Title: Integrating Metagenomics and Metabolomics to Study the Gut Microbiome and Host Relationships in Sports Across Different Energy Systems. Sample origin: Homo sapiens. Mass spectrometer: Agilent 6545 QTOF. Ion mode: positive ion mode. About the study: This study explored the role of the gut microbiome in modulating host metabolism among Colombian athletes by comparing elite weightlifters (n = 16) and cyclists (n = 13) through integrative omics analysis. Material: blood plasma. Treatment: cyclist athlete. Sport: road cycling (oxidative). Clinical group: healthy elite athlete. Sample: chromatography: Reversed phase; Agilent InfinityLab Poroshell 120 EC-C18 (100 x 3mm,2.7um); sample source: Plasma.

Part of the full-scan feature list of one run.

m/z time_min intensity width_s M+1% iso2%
779.602 13.94 1.4e3 19 - -
789.559 13.94 1.4e3 41 - -
896.452 13.94 1.4e3 44 - -
812.553 13.94 1.2e3 13 - -
865.519 13.94 1.1e3 15 - -
890.533 13.94 1.1e3 17 - -
809.646 13.96 6.2e3 11 - -
905.482 13.96 4.1e3 44 - -
479.370 13.96 1.9e3 5 - -
799.540 13.96 1.6e3 51 - -
585.375 13.96 1.1e3 16 - -
880.478 13.97 4.2e3 46 - -
536.407 13.97 3.5e3 7 53 -
924.488 13.97 1.4e3 20 - -
864.495 13.97 1.2e3 10 - -
533.382 13.97 1.1e3 24 - -
425.365 13.97 1.1e3 6 - -
908.508 13.99 3.2e3 22 - -
717.556 13.99 2.4e3 41 - -
678.507 13.99 2.0e3 44 - -
733.608 13.99 2.0e3 12 - -
821.624 13.99 1.4e3 36 - -
621.498 13.99 1.4e3 14 - -
898.466 13.99 1.3e3 41 - -
923.496 13.99 1.3e3 5 - -
802.540 13.99 1.3e3 8 - -
826.555 13.99 1.2e3 8 - -
312.363 13.99 1.1e3 5 - -
706.473 14.01 2.3e3 10 - -
788.556 14.01 2.0e3 32 - -
271.206 14.01 1.7e3 6 - -
579.498 14.01 1.5e3 13 - -
823.540 14.01 1.5e3 38 - -
150.027 14.01 1.4e3 16 - -
707.539 14.01 1.4e3 9 - -
428.338 14.02 3.8e3 6 44 -
450.320 14.02 3.6e3 6 - -
754.573 14.02 3.5e3 25 - -
283.264 14.02 2.0e3 22 - -
121.072 14.02 1.7e3 33 - -
195.122 14.02 1.5e3 8 - -
584.489 14.04 1.8e3 6 - -
537.166 14.04 1.3e3 13 - -
129.091 14.05 6.9e3 4 - -
77.039 14.05 5.9e3 5 - -
107.086 14.05 5.7e3 7 - -
194.118 14.05 4.6e3 64 - -
141.091 14.05 4.4e3 5 - -
81.070 14.05 4.3e3 4 - -
333.170 14.05 4.0e3 4 - -
87.081 14.05 3.9e3 4 - -
107.049 14.05 3.1e3 47 - -
57.034 14.05 2.7e3 4 - -
662.448 14.05 2.5e3 8 - -
93.070 14.05 2.4e3 9 - -
217.159 14.05 2.3e3 4 - -
118.096 14.05 2.0e3 7 - -
150.112 14.05 1.8e3 11 - -
117.091 14.05 1.6e3 4 - -
586.375 14.07 6.9e3 4 39 -
109.065 14.07 6.2e3 4 - -
746.567 14.07 4.4e3 19 - -
251.128 14.07 4.4e3 3 - -
123.080 14.07 3.7e3 4 - -
99.081 14.07 3.5e3 4 - -
135.081 14.07 3.5e3 6 - -
57.070 14.07 3.5e3 5 - -
85.029 14.07 3.3e3 4 - -
187.112 14.07 3.2e3 4 - -
247.133 14.07 2.6e3 4 - -
625.396 14.07 2.5e3 4 - -
95.086 14.07 2.3e3 26 - -
159.117 14.07 2.2e3 4 - -
543.344 14.07 2.1e3 5 - -
187.097 14.07 2.1e3 4 - -
99.044 14.07 1.9e3 4 - -
102.091 14.07 1.9e3 16 - -
55.055 14.07 1.8e3 15 - -
370.332 14.07 1.7e3 6 - -
97.065 14.07 1.7e3 5 - -
118.967 14.09 2.1e3 107 - -
774.627 14.09 1.4e3 13 - -
700.530 14.09 1.4e3 7 - -
325.180 14.09 1.2e3 12 - -
371.102 14.10 6.5e3 4 - -
75.955 14.10 1.3e3 62 - -
448.350 14.10 1.1e3 25 - -
415.322 14.12 1.5e3 7 - -
253.254 14.12 1.1e3 6 - -
773.654 14.12 1.1e3 8 - -
285.335 14.12 1.1e3 9 - -
702.537 14.14 3.2e3 13 - -
508.370 14.14 2.6e3 4 - -
618.422 14.14 2.1e3 11 - -
890.514 14.14 1.5e3 11 - -
116.972 14.15 4.4e3 88 - -
886.507 14.15 1.7e3 17 - -
490.359 14.15 1.5e3 4 - -
832.634 14.15 1.2e3 4 - -
344.263 14.17 2.4e3 6 - -
121.064 14.19 5.4e3 10 - -
574.397 14.19 2.3e3 9 - -
884.524 14.19 1.4e3 9 - -
161.096 14.19 1.3e3 6 - -
225.043 14.20 6.3e3 5 - -
371.102 14.20 6.0e3 5 - -
658.511 14.20 4.1e3 10 49 -
465.356 14.20 4.0e3 8 - -
445.120 14.20 3.6e3 6 - -
224.064 14.20 3.5e3 9 - -
407.350 14.20 3.4e3 5 - -
355.070 14.20 3.4e3 7 - -
251.047 14.20 3.4e3 6 - -
352.339 14.20 3.3e3 14 - -
425.364 14.20 2.7e3 9 - -
575.395 14.20 2.1e3 5 - -
277.217 14.20 1.4e3 6 - -
346.010 14.20 1.3e3 13 - -
74.937 14.20 1.2e3 7 - -
813.724 14.20 1.2e3 8 - -
812.707 14.20 1.1e3 8 - -
374.303 14.22 6.3e3 7 - -
335.295 14.22 6.1e3 7 - -
732.606 14.22 4.5e3 27 - -
502.397 14.22 3.1e3 7 - -
149.045 14.22 2.7e3 11 - -
336.298 14.22 2.5e3 5 - -
798.627 14.22 2.4e3 17 - -
485.324 14.22 2.3e3 10 - -
725.559 14.22 2.2e3 12 - -
123.117 14.22 2.2e3 36 - -
352.357 14.22 1.9e3 6 - -
223.169 14.22 1.9e3 10 - -
283.049 14.22 1.6e3 8 - -
507.310 14.22 1.5e3 8 - -
121.073 14.22 1.4e3 16 - -
902.484 14.22 1.3e3 21 - -
96.938 14.22 1.2e3 21 - -
614.485 14.24 4.3e3 9 47 -
755.576 14.24 2.4e3 36 - -
524.452 14.24 1.8e3 21 - -
825.561 14.24 1.5e3 13 - -
97.101 14.24 1.5e3 8 - -
866.508 14.24 1.1e3 5 - -
256.301 14.24 1.1e3 11 - -
400.249 14.25 6.0e3 5 - -
84.946 14.25 2.0e3 64 - -
163.076 14.25 1.9e3 25 - -
865.487 14.25 1.4e3 18 - -
177.127 14.25 1.3e3 6 - -
405.204 14.27 2.3e3 5 - -
531.367 14.27 2.3e3 21 - -
132.102 14.27 2.1e3 78 - -
530.368 14.27 2.0e3 7 - -
815.634 14.27 1.4e3 12 - -
911.515 14.27 1.2e3 13 - -
826.553 14.27 1.2e3 12 - -
433.368 14.27 1.1e3 8 - -
507.367 14.29 7.0e3 5 - -
570.458 14.29 5.0e3 9 34 -
263.238 14.29 4.2e3 6 - -
314.271 14.29 3.4e3 6 - -
98.974 14.29 1.5e3 8 - -
922.483 14.29 1.1e3 8 - -
509.382 14.30 4.3e3 5 - -
403.358 14.30 3.0e3 10 - -
313.275 14.30 2.5e3 6 - -
115.964 14.30 2.1e3 57 - -
848.596 14.30 2.1e3 6 - -
235.205 14.30 1.9e3 14 - -
812.549 14.30 1.3e3 19 - -
101.060 14.30 1.2e3 5 - -
77.941 14.32 5.2e3 73 - -
387.311 14.32 3.8e3 4 - -
326.306 14.32 2.8e3 7 - -
87.936 14.32 1.9e3 119 - -
569.431 14.32 1.8e3 18 - -
831.623 14.32 1.7e3 6 - -
141.114 14.32 1.5e3 91 - -
475.379 14.32 1.5e3 38 - -
798.570 14.32 1.4e3 5 - -
748.581 14.32 1.2e3 9 - -
891.534 14.32 1.0e3 10 - -
526.432 14.34 4.0e3 11 - -
931.496 14.34 2.5e3 103 - -
527.435 14.34 2.4e3 7 - -
579.499 14.34 2.3e3 22 - -
121.040 14.34 1.8e3 5 - -
802.537 14.34 1.5e3 19 - -
664.458 14.34 1.4e3 9 - -
503.377 14.34 1.4e3 24 - -
575.466 14.34 1.4e3 8 - -
859.494 14.34 1.3e3 6 - -
283.175 14.35 2.0e3 5 - -
230.248 14.35 1.3e3 6 - -
866.527 14.35 1.1e3 9 - -
562.423 14.37 3.3e3 5 - -
482.406 14.37 3.3e3 11 - -
450.319 14.37 2.9e3 6 - -
428.337 14.37 2.5e3 6 - -
